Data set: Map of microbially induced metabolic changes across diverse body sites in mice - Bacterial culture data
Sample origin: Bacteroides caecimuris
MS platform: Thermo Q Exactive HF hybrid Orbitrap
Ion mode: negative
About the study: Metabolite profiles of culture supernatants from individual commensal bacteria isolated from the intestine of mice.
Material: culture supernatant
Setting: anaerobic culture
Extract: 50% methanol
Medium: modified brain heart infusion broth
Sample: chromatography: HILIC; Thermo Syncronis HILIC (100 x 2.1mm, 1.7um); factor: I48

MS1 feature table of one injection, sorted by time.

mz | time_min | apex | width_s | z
199.850 | 0.25 | 1.8e4 | 16 | -
100.926 | 0.30 | 1.6e4 | 9 | -
115.897 | 0.35 | 1.5e4 | 6 | -
100.914 | 0.41 | 2.4e4 | 8 | -
100.926 | 0.41 | 1.7e4 | 5 | -
297.732 | 0.43 | 4.3e4 | 30 | 1
117.924 | 0.44 | 2.3e4 | 16 | -
233.153 | 0.45 | 1.4e4 | 2 | -
295.735 | 0.46 | 3.3e4 | 28 | -
299.729 | 0.46 | 2.1e4 | 24 | 1
100.926 | 0.48 | 1.3e4 | 3 | -
239.058 | 0.49 | 2.8e4 | 2 | -
100.914 | 0.49 | 2.2e4 | 9 | -
239.128 | 0.50 | 4.4e4 | 2 | -
355.156 | 0.52 | 2.9e4 | 2 | -
115.897 | 0.53 | 1.7e4 | 3 | -
297.046 | 0.54 | 2.1e4 | 4 | -
241.038 | 0.55 | 1.0e5 | 2 | -
223.027 | 0.55 | 9.8e4 | 2 | -
132.867 | 0.55 | 6.6e4 | 5 | -
167.836 | 0.55 | 5.3e4 | 3 | -
169.833 | 0.55 | 5.2e4 | 3 | -
287.043 | 0.55 | 4.2e4 | 2 | -
180.066 | 0.55 | 4.0e4 | 3 | -
311.221 | 0.55 | 3.7e4 | 2 | -
286.128 | 0.55 | 3.5e4 | 2 | -
115.897 | 0.55 | 3.3e4 | 4 | -
134.864 | 0.55 | 3.3e4 | 11 | -
163.897 | 0.55 | 3.0e4 | 9 | -
100.953 | 0.55 | 2.8e4 | 4 | -
134.865 | 0.55 | 2.4e4 | 11 | -
215.128 | 0.55 | 2.4e4 | 2 | -
299.025 | 0.55 | 2.3e4 | 3 | -
115.943 | 0.55 | 2.2e4 | 18 | -
169.834 | 0.55 | 2.2e4 | 3 | -
171.831 | 0.55 | 1.9e4 | 3 | -
225.007 | 0.55 | 1.3e4 | 2 | -
213.014 | 0.55 | 1.3e4 | 2 | -
228.123 | 0.57 | 7.6e4 | 4 | -
500.782 | 0.57 | 4.7e4 | 4 | -
100.914 | 0.57 | 4.1e4 | 3 | -
164.071 | 0.57 | 2.4e4 | 5 | -
212.936 | 0.57 | 1.9e4 | 5 | -
144.890 | 0.57 | 1.8e4 | 8 | -
202.907 | 0.57 | 1.5e4 | 10 | -
157.011 | 0.58 | 9.7e4 | 4 | -
100.926 | 0.58 | 9.5e4 | 4 | 1
131.071 | 0.58 | 7.8e4 | 3 | -
90.933 | 0.58 | 6.1e4 | 3 | -
138.019 | 0.58 | 5.6e4 | 3 | -
200.092 | 0.58 | 5.5e4 | 3 | -
235.925 | 0.58 | 5.2e4 | 5 | -
194.923 | 0.58 | 5.1e4 | 3 | -
201.957 | 0.58 | 4.9e4 | 3 | -
102.948 | 0.58 | 4.9e4 | 4 | -
148.918 | 0.58 | 4.7e4 | 3 | -
188.949 | 0.58 | 4.3e4 | 4 | 1
243.967 | 0.58 | 4.2e4 | 3 | -
145.931 | 0.58 | 4.1e4 | 4 | -
330.103 | 0.58 | 4.0e4 | 5 | -
101.941 | 0.58 | 3.9e4 | 5 | -
84.009 | 0.58 | 3.6e4 | 5 | -
97.931 | 0.58 | 3.4e4 | 5 | -
189.920 | 0.58 | 3.2e4 | 5 | -
139.944 | 0.58 | 3.1e4 | 4 | -
84.990 | 0.58 | 2.7e4 | 4 | -
184.934 | 0.58 | 2.5e4 | 3 | -
100.952 | 0.58 | 2.3e4 | 18 | 1
260.915 | 0.58 | 2.2e4 | 2 | -
258.914 | 0.58 | 2.1e4 | 4 | -
136.051 | 0.58 | 2.0e4 | 9 | -
498.782 | 0.58 | 2.0e4 | 4 | -
116.035 | 0.58 | 1.9e4 | 5 | -
188.932 | 0.58 | 1.9e4 | 5 | -
101.924 | 0.58 | 1.9e4 | 5 | -
543.779 | 0.58 | 1.8e4 | 4 | -
83.930 | 0.58 | 1.7e4 | 5 | -
92.929 | 0.58 | 1.7e4 | 3 | -
502.777 | 0.58 | 1.5e4 | 4 | -
136.894 | 0.58 | 1.4e4 | 3 | -
299.918 | 0.58 | 1.4e4 | 5 | -
144.942 | 0.58 | 1.3e4 | 4 | -
270.941 | 0.58 | 1.3e4 | 5 | -
185.949 | 0.58 | 1.3e4 | 3 | -
128.959 | 0.59 | 8.1e4 | 5 | -
102.956 | 0.59 | 3.6e4 | 5 | -
117.019 | 0.59 | 3.5e4 | 5 | -
180.899 | 0.59 | 2.1e4 | 5 | -
111.020 | 0.59 | 2.1e4 | 6 | -
229.936 | 0.59 | 1.4e4 | 7 | -
180.972 | 0.59 | 1.3e4 | 5 | -
144.066 | 0.59 | 1.3e4 | 6 | -
205.839 | 0.60 | 5.6e4 | 6 | -
207.836 | 0.60 | 5.5e4 | 6 | -
244.849 | 0.60 | 4.6e4 | 5 | -
246.846 | 0.60 | 3.8e4 | 6 | -
158.081 | 0.60 | 2.4e4 | 5 | -
137.035 | 0.60 | 2.2e4 | 7 | -
209.833 | 0.60 | 1.5e4 | 6 | -
215.867 | 0.60 | 1.3e4 | 7 | -
